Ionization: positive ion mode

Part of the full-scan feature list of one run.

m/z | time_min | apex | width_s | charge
634.849 | 16.52 | 2.8e1 | 7 | -
685.635 | 16.52 | 2.8e1 | 6 | -
507.453 | 16.52 | 2.0e1 | 6 | -
499.489 | 16.52 | 1.6e1 | 5 | -
650.644 | 16.53 | 6.5e1 | 3 | 1
666.667 | 16.53 | 5.0e1 | 5 | -
649.611 | 16.53 | 4.8e1 | 8 | -
647.592 | 16.53 | 4.7e1 | 4 | -
510.484 | 16.53 | 4.1e1 | 5 | -
643.566 | 16.53 | 2.9e1 | 3 | -
480.428 | 16.53 | 2.2e1 | 6 | -
313.222 | 16.53 | 2.1e1 | 6 | -
534.485 | 16.54 | 5.1e1 | 8 | -
716.676 | 16.54 | 5.0e1 | 4 | -
626.548 | 16.54 | 3.4e1 | 4 | -
494.460 | 16.54 | 3.0e1 | 3 | -
732.699 | 16.54 | 2.8e1 | 5 | -
103.954 | 16.54 | 2.7e1 | 8 | -
468.437 | 16.54 | 2.1e1 | 3 | -
838.788 | 16.54 | 2.1e1 | 8 | -
707.494 | 16.54 | 1.7e1 | 5 | -
540.525 | 16.55 | 6.5e1 | 3 | -
406.317 | 16.55 | 6.3e1 | 11 | -
677.642 | 16.55 | 4.1e1 | 4 | -
718.683 | 16.55 | 3.7e1 | 6 | -
671.601 | 16.55 | 3.1e1 | 22 | -
730.687 | 16.55 | 2.7e1 | 4 | -
726.631 | 16.55 | 2.3e1 | 4 | -
593.555 | 16.56 | 6.4e1 | 8 | -
619.582 | 16.56 | 5.7e1 | 6 | -
633.586 | 16.56 | 5.5e1 | 13 | -
628.568 | 16.56 | 5.2e1 | 5 | -
631.589 | 16.56 | 4.3e1 | 6 | -
700.636 | 16.56 | 3.8e1 | 4 | -
685.597 | 16.56 | 2.6e1 | 4 | -
497.473 | 16.56 | 2.0e1 | 5 | -
567.542 | 16.57 | 5.2e1 | 5 | -
512.498 | 16.57 | 4.6e1 | 14 | -
569.578 | 16.57 | 4.1e1 | 7 | -
720.693 | 16.57 | 3.2e1 | 8 | -
742.702 | 16.57 | 1.8e1 | 6 | -
664.652 | 16.57 | 6.5e1 | 14 | -
690.656 | 16.57 | 5.9e1 | 11 | -
617.434 | 16.57 | 4.3e1 | 3 | -
546.488 | 16.57 | 4.3e1 | 4 | -
521.465 | 16.57 | 3.2e1 | 3 | -
530.458 | 16.57 | 2.4e1 | 2 | -
668.584 | 16.57 | 2.3e1 | 4 | -
136.013 | 16.57 | 1.3e1 | 4 | -
738.643 | 16.58 | 2.0e1 | 6 | -
605.878 | 16.58 | 1.9e1 | 3 | -
531.449 | 16.58 | 1.2e1 | 5 | -
501.834 | 16.58 | 9.1e0 | 4 | -
654.603 | 16.59 | 4.5e1 | 7 | -
575.507 | 16.59 | 4.4e1 | 8 | -
496.473 | 16.59 | 3.9e1 | 9 | -
665.668 | 16.59 | 3.5e1 | 5 | -
589.534 | 16.59 | 3.1e1 | 4 | -
613.511 | 16.59 | 3.1e1 | 5 | -
492.447 | 16.59 | 2.6e1 | 7 | -
531.365 | 16.59 | 2.3e1 | 5 | -
447.885 | 16.59 | 2.0e1 | 8 | -
739.637 | 16.59 | 1.1e1 | 5 | -
185.112 | 16.59 | 1.0e1 | 4 | -
100.503 | 16.59 | 8.8e0 | 6 | -
563.507 | 16.60 | 4.5e1 | 8 | -
682.621 | 16.60 | 4.1e1 | 5 | -
498.880 | 16.60 | 3.9e1 | 4 | -
587.507 | 16.60 | 3.7e1 | 9 | -
714.667 | 16.60 | 3.6e1 | 18 | -
676.651 | 16.61 | 6.0e1 | 6 | -
704.684 | 16.61 | 4.1e1 | 3 | -
542.538 | 16.61 | 3.5e1 | 4 | -
523.491 | 16.61 | 3.1e1 | 4 | -
498.492 | 16.61 | 3.1e1 | 4 | -
511.478 | 16.61 | 2.9e1 | 4 | -
712.658 | 16.61 | 2.6e1 | 3 | -
326.867 | 16.61 | 2.4e1 | 9 | -
571.443 | 16.61 | 1.4e1 | 6 | -
735.747 | 16.61 | 1.2e1 | 4 | -
633.574 | 16.62 | 5.2e1 | 8 | -
520.471 | 16.62 | 3.9e1 | 12 | -
519.445 | 16.62 | 3.1e1 | 5 | -
696.628 | 16.62 | 2.9e1 | 4 | -
369.281 | 16.62 | 1.4e1 | 4 | -
265.957 | 16.63 | 6.4e1 | 11 | -
581.563 | 16.63 | 6.3e1 | 18 | -
657.586 | 16.63 | 3.9e1 | 16 | -
570.469 | 16.63 | 3.0e1 | 5 | -
143.063 | 16.63 | 2.5e1 | 9 | -
497.475 | 16.63 | 2.1e1 | 9 | -
359.227 | 16.63 | 1.4e1 | 6 | -
112.010 | 16.63 | 1.2e1 | 3 | -
591.546 | 16.63 | 6.2e1 | 18 | -
362.920 | 16.63 | 5.3e1 | 13 | -
496.463 | 16.63 | 4.7e1 | 11 | -
642.577 | 16.63 | 4.6e1 | 3 | -
694.709 | 16.63 | 3.8e1 | 6 | -
401.926 | 16.63 | 2.4e1 | 6 | -
688.640 | 16.64 | 5.3e1 | 5 | -
579.539 | 16.64 | 4.9e1 | 4 | -
546.483 | 16.64 | 4.7e1 | 5 | -
703.671 | 16.64 | 2.1e1 | 4 | -
514.524 | 16.64 | 1.9e1 | 3 | -
764.747 | 16.64 | 1.7e1 | 4 | -
713.669 | 16.64 | 1.6e1 | 4 | -
628.556 | 16.65 | 5.3e1 | 12 | -
652.655 | 16.65 | 5.1e1 | 5 | -
569.562 | 16.65 | 4.0e1 | 4 | -
615.541 | 16.65 | 3.9e1 | 5 | -
559.485 | 16.65 | 3.1e1 | 7 | -
353.285 | 16.65 | 2.9e1 | 4 | -
521.466 | 16.65 | 2.9e1 | 5 | -
545.450 | 16.65 | 2.4e1 | 4 | -
783.714 | 16.65 | 1.4e1 | 5 | -
595.579 | 16.66 | 5.7e1 | 5 | -
629.558 | 16.66 | 4.9e1 | 22 | -
539.513 | 16.66 | 4.2e1 | 9 | -
684.610 | 16.66 | 3.8e1 | 7 | -
612.522 | 16.66 | 3.6e1 | 4 | -
441.332 | 16.66 | 3.3e1 | 4 | -
542.554 | 16.66 | 2.6e1 | 4 | -
544.477 | 16.66 | 2.1e1 | 3 | -
560.497 | 16.67 | 5.0e1 | 15 | -
549.500 | 16.67 | 4.2e1 | 7 | -
556.563 | 16.67 | 3.5e1 | 4 | -
541.536 | 16.67 | 3.2e1 | 7 | -
500.484 | 16.67 | 2.3e1 | 2 | -
357.244 | 16.67 | 1.4e1 | 6 | -
107.963 | 16.67 | 8.1e0 | 3 | -
265.952 | 16.68 | 6.3e1 | 4 | -
567.551 | 16.68 | 5.5e1 | 11 | -
574.507 | 16.68 | 5.4e1 | 6 | -
535.481 | 16.68 | 3.4e1 | 6 | -
558.484 | 16.68 | 3.3e1 | 14 | -
716.681 | 16.68 | 3.2e1 | 5 | -
612.172 | 16.68 | 3.1e1 | 8 | -
494.452 | 16.68 | 3.0e1 | 8 | -
313.226 | 16.68 | 2.4e1 | 8 | -
625.186 | 16.68 | 1.4e1 | 4 | -
105.952 | 16.68 | 1.3e1 | 11 | -
512.505 | 16.68 | 4.7e1 | 5 | -
659.598 | 16.68 | 4.2e1 | 11 | -
525.497 | 16.68 | 3.9e1 | 8 | -
546.474 | 16.68 | 3.8e1 | 4 | -
486.502 | 16.68 | 1.3e1 | 3 | -
598.809 | 16.68 | 1.1e1 | 4 | -
605.563 | 16.69 | 6.2e1 | 3 | -
645.588 | 16.69 | 4.9e1 | 4 | -
520.476 | 16.69 | 4.2e1 | 5 | -
587.504 | 16.69 | 3.9e1 | 4 | -
575.513 | 16.69 | 3.6e1 | 6 | -
555.547 | 16.69 | 2.9e1 | 4 | -
511.488 | 16.69 | 2.9e1 | 6 | -
136.014 | 16.69 | 1.4e1 | 6 | -
783.548 | 16.70 | 6.5e1 | 3 | -
676.651 | 16.70 | 6.3e1 | 5 | -
674.638 | 16.70 | 6.0e1 | 5 | -
651.645 | 16.70 | 4.4e1 | 7 | -
597.590 | 16.70 | 3.9e1 | 4 | -
498.483 | 16.70 | 3.6e1 | 5 | -
704.673 | 16.70 | 3.6e1 | 5 | -
706.693 | 16.70 | 3.4e1 | 5 | -
625.632 | 16.70 | 3.4e1 | 4 | -
480.431 | 16.70 | 2.6e1 | 7 | -
530.817 | 16.70 | 1.8e1 | 9 | -
522.489 | 16.71 | 5.6e1 | 8 | -
603.536 | 16.71 | 5.3e1 | 8 | -
672.613 | 16.71 | 4.8e1 | 11 | -
496.472 | 16.71 | 3.6e1 | 5 | -
625.512 | 16.71 | 1.6e1 | 7 | -
449.365 | 16.71 | 1.5e1 | 7 | -
809.823 | 16.71 | 1.2e1 | 4 | -
614.541 | 16.72 | 5.3e1 | 6 | -
686.636 | 16.72 | 4.8e1 | 11 | -
577.532 | 16.72 | 4.7e1 | 9 | -
599.519 | 16.72 | 3.0e1 | 5 | -
482.464 | 16.72 | 2.9e1 | 5 | -
802.766 | 16.72 | 2.7e1 | 5 | -
521.475 | 16.72 | 2.0e1 | 5 | -
630.568 | 16.73 | 6.6e1 | 10 | -
610.609 | 16.73 | 6.0e1 | 4 | 1
611.168 | 16.73 | 4.4e1 | 7 | -
498.474 | 16.73 | 3.6e1 | 4 | -
677.642 | 16.73 | 3.6e1 | 3 | -
766.717 | 16.73 | 2.2e1 | 3 | -
510.481 | 16.73 | 5.1e1 | 5 | -
661.621 | 16.73 | 4.6e1 | 19 | -
563.515 | 16.73 | 4.2e1 | 4 | -
584.579 | 16.73 | 3.6e1 | 4 | -
508.467 | 16.73 | 3.5e1 | 4 | -
544.474 | 16.73 | 2.2e1 | 4 | -
595.589 | 16.74 | 5.8e1 | 5 | -
645.579 | 16.74 | 5.0e1 | 4 | -
634.857 | 16.74 | 3.7e1 | 22 | -
583.589 | 16.74 | 3.6e1 | 5 | -
513.503 | 16.74 | 1.7e1 | 5 | -
609.587 | 16.75 | 6.5e1 | 12 | -
526.508 | 16.75 | 5.7e1 | 5 | -
619.574 | 16.75 | 5.2e1 | 5 | -
615.540 | 16.75 | 5.0e1 | 3 | -
535.483 | 16.75 | 3.9e1 | 4 | -
698.632 | 16.75 | 3.8e1 | 14 | -
570.584 | 16.75 | 3.3e1 | 8 | -
573.501 | 16.75 | 3.2e1 | 3 | -
481.429 | 16.75 | 1.5e1 | 5 | -
536.492 | 16.76 | 6.1e1 | 4 | -
644.595 | 16.76 | 5.7e1 | 5 | -
679.643 | 16.76 | 4.5e1 | 7 | -
659.602 | 16.76 | 4.1e1 | 7 | -
612.615 | 16.76 | 3.7e1 | 5 | -
653.653 | 16.76 | 3.2e1 | 7 | -
129.983 | 16.76 | 2.9e1 | 35 | -
103.953 | 16.76 | 2.7e1 | 8 | -
575.394 | 16.76 | 2.0e1 | 5 | -
579.539 | 16.77 | 6.0e1 | 4 | -
673.617 | 16.77 | 4.7e1 | 20 | -
520.463 | 16.77 | 4.1e1 | 3 | -
700.652 | 16.77 | 3.8e1 | 12 | -
146.976 | 16.77 | 3.4e1 | 14 | -
555.536 | 16.77 | 3.1e1 | 3 | -
469.912 | 16.77 | 3.0e1 | 5 | -
685.607 | 16.77 | 2.6e1 | 6 | -
709.676 | 16.77 | 2.2e1 | 7 | -
105.949 | 16.77 | 1.1e1 | 5 | -
553.535 | 16.78 | 4.7e1 | 19 | -
546.484 | 16.78 | 4.6e1 | 8 | -
702.652 | 16.78 | 4.2e1 | 10 | -
643.568 | 16.78 | 4.0e1 | 15 | -
598.597 | 16.78 | 2.8e1 | 6 | -
605.884 | 16.78 | 2.8e1 | 6 | -
570.448 | 16.78 | 2.6e1 | 4 | -
401.928 | 16.78 | 2.5e1 | 4 | -
545.466 | 16.78 | 2.3e1 | 6 | -
327.234 | 16.78 | 1.6e1 | 4 | -
658.595 | 16.79 | 6.4e1 | 20 | -
645.590 | 16.79 | 5.4e1 | 5 | -
586.517 | 16.79 | 4.9e1 | 5 | -
706.691 | 16.79 | 4.5e1 | 4 | -
702.849 | 16.79 | 3.2e1 | 4 | -
265.957 | 16.79 | 6.5e1 | 5 | -
406.313 | 16.79 | 5.2e1 | 2 | -
492.448 | 16.79 | 2.2e1 | 5 | -
766.689 | 16.79 | 1.5e1 | 5 | -
572.492 | 16.80 | 4.3e1 | 12 | -
500.501 | 16.80 | 2.7e1 | 7 | -
631.568 | 16.81 | 5.8e1 | 18 | -
656.597 | 16.81 | 4.7e1 | 10 | -
341.250 | 16.81 | 3.0e1 | 6 | -
703.665 | 16.81 | 2.9e1 | 5 | -
740.671 | 16.81 | 1.8e1 | 4 | -
136.014 | 16.81 | 1.4e1 | 7 | -
652.649 | 16.82 | 6.4e1 | 4 | -
560.505 | 16.82 | 4.9e1 | 7 | -
571.488 | 16.82 | 2.8e1 | 5 | -
421.317 | 16.82 | 2.6e1 | 6 | -
731.640 | 16.82 | 2.6e1 | 5 | -
521.474 | 16.82 | 2.4e1 | 9 | -
649.612 | 16.83 | 5.8e1 | 6 | -
603.536 | 16.83 | 5.4e1 | 2 | -
600.526 | 16.83 | 4.7e1 | 8 | -
508.473 | 16.83 | 4.7e1 | 5 | -
651.626 | 16.83 | 4.6e1 | 6 | -
712.651 | 16.83 | 3.9e1 | 2 | -
733.746 | 16.83 | 1.3e1 | 4 | -
672.617 | 16.84 | 6.2e1 | 5 | -
678.671 | 16.84 | 5.5e1 | 6 | -
567.544 | 16.84 | 5.2e1 | 4 | -
730.693 | 16.84 | 3.2e1 | 5 | -
669.580 | 16.84 | 3.2e1 | 11 | -
483.458 | 16.84 | 1.4e1 | 8 | -
406.320 | 16.84 | 6.4e1 | 7 | -
605.556 | 16.84 | 5.7e1 | 6 | -
698.645 | 16.84 | 4.5e1 | 8 | -
720.707 | 16.84 | 3.9e1 | 7 | -
682.616 | 16.84 | 3.2e1 | 4 | -
746.723 | 16.84 | 2.7e1 | 6 | -
647.598 | 16.85 | 5.9e1 | 3 | -
688.636 | 16.85 | 5.3e1 | 7 | -
704.680 | 16.85 | 4.6e1 | 4 | -
551.518 | 16.85 | 4.3e1 | 5 | -
710.632 | 16.85 | 3.3e1 | 4 | -
738.698 | 16.85 | 2.2e1 | 5 | -
741.850 | 16.85 | 1.5e1 | 5 | -
678.661 | 16.86 | 5.8e1 | 5 | -
659.593 | 16.86 | 4.9e1 | 3 | -
665.640 | 16.86 | 4.8e1 | 15 | -
611.604 | 16.86 | 4.3e1 | 7 | -
525.497 | 16.86 | 3.6e1 | 7 | -
685.422 | 16.86 | 3.1e1 | 4 | -
464.412 | 16.86 | 1.8e1 | 5 | -
565.533 | 16.87 | 5.6e1 | 26 | -
690.664 | 16.87 | 5.4e1 | 10 | -
577.534 | 16.87 | 4.9e1 | 4 | -
498.889 | 16.87 | 3.8e1 | 7 | -
714.659 | 16.87 | 3.6e1 | 12 | -
728.673 | 16.87 | 3.2e1 | 6 | -
507.442 | 16.87 | 2.8e1 | 4 | -
486.489 | 16.87 | 1.6e1 | 3 | -
587.500 | 16.88 | 4.6e1 | 3 | -
533.468 | 16.88 | 2.8e1 | 4 | -
497.476 | 16.88 | 2.5e1 | 8 | -
415.284 | 16.88 | 2.2e1 | 3 | -
170.090 | 16.88 | 1.1e1 | 3 | -
674.627 | 16.89 | 6.2e1 | 4 | 1
685.433 | 16.89 | 2.7e1 | 5 | -
813.773 | 16.89 | 1.0e1 | 3 | -
633.591 | 16.90 | 6.6e1 | 10 | -
541.540 | 16.90 | 3.1e1 | 11 | -
129.986 | 16.90 | 2.8e1 | 6 | -
492.441 | 16.90 | 2.8e1 | 11 | -
631.564 | 16.90 | 5.7e1 | 3 | -
546.481 | 16.90 | 5.1e1 | 4 | -
661.613 | 16.90 | 5.1e1 | 7 | -
694.694 | 16.90 | 3.9e1 | 4 | -
544.453 | 16.90 | 3.0e1 | 4 | -
527.524 | 16.90 | 2.4e1 | 5 | -
686.642 | 16.91 | 5.1e1 | 9 | -
677.648 | 16.91 | 4.9e1 | 6 | -
637.626 | 16.91 | 4.8e1 | 9 | -
597.602 | 16.91 | 4.2e1 | 5 | -
601.515 | 16.91 | 3.8e1 | 4 | -
708.673 | 16.91 | 3.7e1 | 7 | -
506.454 | 16.91 | 3.6e1 | 9 | -
550.159 | 16.91 | 2.7e1 | 5 | -
542.104 | 16.91 | 2.4e1 | 5 | -
341.253 | 16.91 | 2.3e1 | 5 | -
480.444 | 16.91 | 2.0e1 | 8 | -
543.428 | 16.91 | 1.8e1 | 6 | -
583.476 | 16.91 | 1.7e1 | 5 | -
658.608 | 16.92 | 6.5e1 | 3 | -
362.917 | 16.92 | 6.2e1 | 16 | -
684.618 | 16.92 | 4.4e1 | 11 | -
528.520 | 16.92 | 3.5e1 | 4 | -
509.476 | 16.92 | 2.7e1 | 17 | -
605.871 | 16.92 | 2.6e1 | 9 | -
397.306 | 16.92 | 2.1e1 | 3 | -
385.282 | 16.92 | 1.5e1 | 5 | -
491.401 | 16.92 | 1.4e1 | 3 | -
541.108 | 16.93 | 5.6e1 | 4 | -
628.552 | 16.93 | 5.3e1 | 4 | -
520.469 | 16.93 | 4.6e1 | 10 | -
551.508 | 16.93 | 4.5e1 | 7 | -
679.662 | 16.93 | 3.7e1 | 10 | -
525.504 | 16.93 | 3.5e1 | 3 | -
671.605 | 16.93 | 3.4e1 | 6 | -
543.107 | 16.93 | 2.8e1 | 5 | -
740.682 | 16.93 | 1.9e1 | 6 | -
490.414 | 16.93 | 1.7e1 | 9 | -
326.872 | 16.93 | 1.6e1 | 7 | -
485.325 | 16.93 | 1.2e1 | 4 | -
647.602 | 16.94 | 5.8e1 | 4 | -
698.630 | 16.94 | 3.9e1 | 5 | -
494.454 | 16.94 | 3.5e1 | 8 | -
655.568 | 16.94 | 3.0e1 | 5 | -
143.066 | 16.94 | 2.9e1 | 13 | -
591.538 | 16.95 | 5.9e1 | 7 | -
692.676 | 16.95 | 5.6e1 | 5 | -
688.654 | 16.95 | 4.9e1 | 4 | -
631.575 | 16.95 | 4.8e1 | 3 | -
537.144 | 16.95 | 4.5e1 | 6 | -
585.583 | 16.95 | 2.7e1 | 4 | -
666.795 | 16.95 | 2.3e1 | 6 | -
766.698 | 16.95 | 2.1e1 | 5 | -
102.085 | 16.95 | 2.0e1 | 8 | -
763.482 | 16.95 | 1.4e1 | 4 | -
680.673 | 16.95 | 5.6e1 | 4 | -
589.523 | 16.95 | 5.1e1 | 5 | -
549.495 | 16.95 | 4.3e1 | 10 | -
583.584 | 16.95 | 3.6e1 | 4 | -
558.480 | 16.95 | 3.4e1 | 5 | -
513.500 | 16.95 | 2.3e1 | 6 | -
686.430 | 16.95 | 1.8e1 | 5 | -
784.737 | 16.95 | 1.5e1 | 9 | -
659.606 | 16.96 | 5.2e1 | 5 | -
689.639 | 16.96 | 4.6e1 | 5 | -
414.263 | 16.96 | 3.9e1 | 7 | -
714.666 | 16.96 | 3.3e1 | 5 | -
685.605 | 16.96 | 3.1e1 | 3 | -
514.509 | 16.96 | 2.7e1 | 6 | -
487.344 | 16.96 | 2.7e1 | 6 | -
906.765 | 16.96 | 2.4e1 | 5 | -
672.606 | 16.97 | 5.3e1 | 3 | -
586.517 | 16.97 | 5.0e1 | 6 | -
355.269 | 16.97 | 2.6e1 | 8 | -
735.746 | 16.97 | 2.2e1 | 4 | -
500.507 | 16.97 | 1.8e1 | 9 | -
905.749 | 16.97 | 1.4e1 | 8 | -
560.500 | 16.98 | 4.6e1 | 5 | -
615.535 | 16.98 | 4.2e1 | 12 | -
555.546 | 16.98 | 3.5e1 | 5 | -
509.479 | 16.98 | 2.3e1 | 5 | -
664.657 | 16.99 | 6.4e1 | 3 | -
567.545 | 16.99 | 5.1e1 | 3 | -
558.492 | 16.99 | 3.9e1 | 5 | -
531.371 | 16.99 | 2.5e1 | 3 | -
519.455 | 16.99 | 2.5e1 | 4 | -
635.611 | 17.00 | 6.0e1 | 6 | -
614.537 | 17.00 | 4.9e1 | 8 | -
493.431 | 17.00 | 1.7e1 | 4 | -
